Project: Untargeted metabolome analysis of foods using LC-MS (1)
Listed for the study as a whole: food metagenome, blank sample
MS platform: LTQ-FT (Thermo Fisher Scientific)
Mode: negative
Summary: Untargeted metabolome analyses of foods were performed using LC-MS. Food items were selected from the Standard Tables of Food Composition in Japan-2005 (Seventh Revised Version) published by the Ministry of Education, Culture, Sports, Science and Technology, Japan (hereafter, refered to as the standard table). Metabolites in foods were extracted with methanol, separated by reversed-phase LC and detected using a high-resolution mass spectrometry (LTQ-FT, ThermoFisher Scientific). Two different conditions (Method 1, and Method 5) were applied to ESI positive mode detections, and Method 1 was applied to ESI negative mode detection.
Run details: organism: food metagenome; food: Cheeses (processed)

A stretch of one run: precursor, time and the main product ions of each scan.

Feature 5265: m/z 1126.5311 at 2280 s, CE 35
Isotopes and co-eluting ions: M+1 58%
Low, 0-5%: [624.265,647.420,657.389,674.480,675.536,719.572,770.454,787.509,788.498,906.560,907.523,950.436,951.679,1080.494,1092.535]
Mid, 5-25%: [517.411,1022.404,1040.612,1079.460,1097.637,1108.512,1110.478]
High, 25-100%: [924.545,925.624,1021.433,1039.525,1096.504,1109.510]

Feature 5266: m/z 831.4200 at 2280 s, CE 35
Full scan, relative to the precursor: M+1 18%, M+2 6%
Low, 0-5%: [339.332,340.288,355.265,356.301,357.315,454.387,455.277,456.350,583.568,584.450,601.434,602.456,680.315,682.372,698.440,700.345,701.432,794.501,796.560,810.533]
Mid, 5-25%: [681.370,699.406,795.445,811.840,814.547]
High, 25-100%: [812.456,813.453]

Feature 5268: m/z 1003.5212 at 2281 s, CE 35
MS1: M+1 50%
Mid, 5-25%: [482.224,497.309,590.883,767.548,830.414,847.756,906.464,960.186,960.798,970.064,982.510,995.789]
High, 25-100%: [593.510,668.483,962.748,985.777,986.840,987.670]

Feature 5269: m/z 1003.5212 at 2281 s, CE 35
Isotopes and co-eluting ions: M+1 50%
Mid, 5-25%: [354.427,418.461,626.447,689.072,741.692,743.480,758.402,809.558,830.677,834.718,850.423,859.878,867.561,887.599,896.521,898.494,915.683,935.744,973.958,983.041]
High, 25-100%: [711.544,817.141,843.598,889.638,925.620,961.020,987.063,987.765]

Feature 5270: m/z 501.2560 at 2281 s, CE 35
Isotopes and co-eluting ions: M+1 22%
Low, 0-5%: [239.110,259.129,260.194,353.325,354.364,355.264,371.207,373.342,467.311]
Mid, 5-25%: [197.129,198.170,243.208,466.217,485.370]
High, 25-100%: [241.180,242.147,484.286]

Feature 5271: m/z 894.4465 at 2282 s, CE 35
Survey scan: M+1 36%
Low, 0-5%: [403.277,849.687,854.559]
Mid, 5-25%: [488.331,544.368,565.483,599.268,628.615,652.589,654.499,662.690,771.555,772.544,819.609,823.243,828.003,831.132,850.334,851.286,857.106,858.608,863.193,875.965,877.858]
High, 25-100%: [765.364,871.986,872.942,876.584]

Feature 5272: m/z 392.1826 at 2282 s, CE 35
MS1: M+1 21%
Low, 0-5%: [147.020,183.119,209.095,210.081,263.226,313.166,330.359]
Mid, 5-25%: [164.095,166.095,227.173]
High, 25-100%: [374.218]

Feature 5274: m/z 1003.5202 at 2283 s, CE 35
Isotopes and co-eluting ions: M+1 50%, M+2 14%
Mid, 5-25%: [572.195,639.190,740.216,776.063,816.822,834.689,838.233,843.588,848.760,856.538,873.993,885.403,889.795,890.531,891.887,915.471,943.664,947.063,955.983,969.414,986.075,988.719]
High, 25-100%: [849.930,851.192,961.543,974.713,987.138,987.746]

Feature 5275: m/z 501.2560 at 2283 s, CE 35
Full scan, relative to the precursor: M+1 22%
Low, 0-5%: [239.101,259.128,260.234,353.232,354.175,355.328,371.226,440.457,466.211,467.388]
Mid, 5-25%: [197.106,198.162,243.159,485.313]
High, 25-100%: [241.165,242.126,484.284]

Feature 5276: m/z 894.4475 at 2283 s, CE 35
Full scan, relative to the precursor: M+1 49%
Mid, 5-25%: [422.241,464.086,491.722,522.631,612.388,679.515,680.477,713.444,740.068,764.099,779.894,791.017,804.258,814.434,821.858,841.678,845.289,846.100,850.147,857.292,860.057,860.674,872.790,876.065,876.776,877.749]
High, 25-100%: [765.516,871.898]

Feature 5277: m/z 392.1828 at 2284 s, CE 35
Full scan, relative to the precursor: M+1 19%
Low, 0-5%: [146.951,183.158,209.072,263.234,313.336,330.261]
Mid, 5-25%: [164.068,165.997,227.058]
High, 25-100%: [374.213]

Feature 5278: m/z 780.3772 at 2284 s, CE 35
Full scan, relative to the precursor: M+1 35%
Low, 0-5%: [227.269,243.976,245.108,290.269,310.336,354.219,359.319,363.235,387.287,392.172,508.379,718.386]
Mid, 5-25%: [361.329,371.308,374.347,488.391,530.397,535.428,555.401,674.413,762.430]
High, 25-100%: [391.230,405.335,491.379,552.449,599.394,649.387,736.563]

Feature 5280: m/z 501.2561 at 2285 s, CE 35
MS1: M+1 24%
Low, 0-5%: [239.116,259.172,352.354,354.267,439.303,465.307]
Mid, 5-25%: [197.168]
High, 25-100%: [241.102,483.367]

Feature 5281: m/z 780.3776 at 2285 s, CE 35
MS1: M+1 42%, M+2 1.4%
Low, 0-5%: [241.142,244.156,245.281,290.023,310.138,359.279,392.345,437.437,457.176,555.448,590.405,718.307]
Mid, 5-25%: [361.384,371.293,374.332,431.059,488.266,530.430,535.422,649.503,674.393,762.425]
High, 25-100%: [391.242,405.229,491.350,552.406,599.422,736.548]

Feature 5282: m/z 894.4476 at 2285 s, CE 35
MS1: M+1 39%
Low, 0-5%: [416.296,587.133,622.606,629.053,647.436,745.670,753.667,806.598,813.106,867.980]
Mid, 5-25%: [509.053,562.657,601.264,668.386,796.602,813.839,822.185,836.530,845.260,846.010,850.027,856.639,862.977,873.027,876.936]
High, 25-100%: [765.566,871.998,876.235]

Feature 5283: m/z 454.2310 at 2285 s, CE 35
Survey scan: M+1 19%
Low, 0-5%: [321.293]
Mid, 5-25%: [436.260]
High, 25-100%: [339.265]

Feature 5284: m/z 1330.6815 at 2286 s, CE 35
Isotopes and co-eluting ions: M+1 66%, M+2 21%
Mid, 5-25%: [539.264,598.472,631.629,741.422,824.589,908.314,944.702,1110.446,1156.709,1204.526,1267.814,1271.977,1282.558,1295.408,1313.126]
High, 25-100%: [684.265,1190.545,1207.021,1232.569,1250.493,1281.063,1294.034,1294.735,1298.904,1308.355,1311.700,1312.354]

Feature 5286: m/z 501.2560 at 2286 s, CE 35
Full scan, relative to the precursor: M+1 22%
Low, 0-5%: [239.136,259.079,352.116,354.302,465.313]
Mid, 5-25%: [197.218]
High, 25-100%: [241.101,483.375]

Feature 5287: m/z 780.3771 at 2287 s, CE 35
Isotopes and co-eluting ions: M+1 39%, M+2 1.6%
Low, 0-5%: [226.238,244.145,264.156,290.177,343.366,363.197,387.345,431.210,456.334,508.494,555.469,761.678]
Mid, 5-25%: [241.188,361.349,371.342,374.254,488.292,530.325,535.360,674.368]
High, 25-100%: [391.303,405.291,491.293,552.338,599.409,649.496,736.490,762.567]

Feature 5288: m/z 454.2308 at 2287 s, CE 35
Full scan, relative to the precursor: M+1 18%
Low, 0-5%: [321.280]
Mid, 5-25%: [436.236]
High, 25-100%: [339.251]

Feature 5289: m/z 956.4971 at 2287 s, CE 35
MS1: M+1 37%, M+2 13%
Mid, 5-25%: [323.160,427.353,454.148,468.380,582.367,671.755,710.507,758.391,778.282,800.129,808.618,810.304,825.458,826.377,828.215,829.570,840.453,841.765,843.014,858.555,909.705,925.777,926.962]
High, 25-100%: [807.671,911.622,912.616,938.527,939.620]

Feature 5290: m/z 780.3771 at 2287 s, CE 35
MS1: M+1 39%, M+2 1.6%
Low, 0-5%: [371.310,488.355,536.433]
Mid, 5-25%: [244.172,361.266,374.297,375.222,392.230,406.366,491.369,492.452,530.351,531.340,535.351,553.476,555.334,600.380,649.467,650.455,674.418,737.508,762.467,763.492]
High, 25-100%: [391.247,405.288,552.346,599.349,736.470]

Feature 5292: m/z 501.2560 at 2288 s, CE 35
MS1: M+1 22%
Low, 0-5%: [223.037,239.136,259.190,354.244,370.209,465.263]
Mid, 5-25%: [197.134]
High, 25-100%: [241.125,483.328]

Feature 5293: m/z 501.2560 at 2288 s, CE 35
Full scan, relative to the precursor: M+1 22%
Low, 0-5%: [198.151,239.114,259.130,354.252,370.282,465.305]
Mid, 5-25%: [197.141,242.195,484.313]
High, 25-100%: [241.109,483.292]

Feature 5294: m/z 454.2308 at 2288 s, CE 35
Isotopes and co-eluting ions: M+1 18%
Low, 0-5%: [226.124,321.269]
Mid, 5-25%: [436.225]
High, 25-100%: [339.295]

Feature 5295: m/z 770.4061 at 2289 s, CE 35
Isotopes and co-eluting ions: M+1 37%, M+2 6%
Low, 0-5%: [223.929,238.115,256.089,352.310,369.217,381.698,466.359,467.377,501.441,622.310,623.301,639.257,735.200]
Mid, 5-25%: [241.257,387.294,399.299,400.291,484.296,525.289,528.447,641.330,708.501]
High, 25-100%: [267.300,285.233,382.321,510.294,752.362,753.412]

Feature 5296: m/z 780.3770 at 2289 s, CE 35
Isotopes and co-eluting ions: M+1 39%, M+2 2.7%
Low, 0-5%: [244.116,488.585]
Mid, 5-25%: [361.332,362.242,375.313,392.375,492.367,530.298,531.434,535.396,536.479,553.316,600.482,649.406,650.464,674.320,675.352,737.535,762.406,763.432]
High, 25-100%: [374.204,391.231,405.270,406.413,491.315,552.416,599.363,736.496]

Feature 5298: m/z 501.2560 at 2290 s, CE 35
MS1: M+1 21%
Low, 0-5%: [198.199,239.141,259.197,352.230,354.287,370.193,465.273]
Mid, 5-25%: [197.141,242.192,484.301]
High, 25-100%: [241.108,483.283]

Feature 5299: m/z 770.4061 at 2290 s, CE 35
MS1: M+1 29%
Low, 0-5%: [224.124,238.080,256.222,308.211,352.311,369.201,370.249,466.357,484.408,492.281,501.415,525.307,623.461,639.220,708.439]
Mid, 5-25%: [241.242,387.294,399.342,400.360,467.324,528.436,641.518]
High, 25-100%: [267.265,285.216,382.197,510.318,752.416,753.461]

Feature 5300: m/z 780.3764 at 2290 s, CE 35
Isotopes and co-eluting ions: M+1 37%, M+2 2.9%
Low, 0-5%: [244.235,359.355,362.320,488.342,531.473,555.319]
Mid, 5-25%: [361.319,374.207,392.326,406.438,492.440,530.310,535.388,536.431,553.483,600.352,649.412,650.394,674.454,737.460,762.441,763.427]
High, 25-100%: [391.270,405.263,491.382,552.353,599.381,736.471]
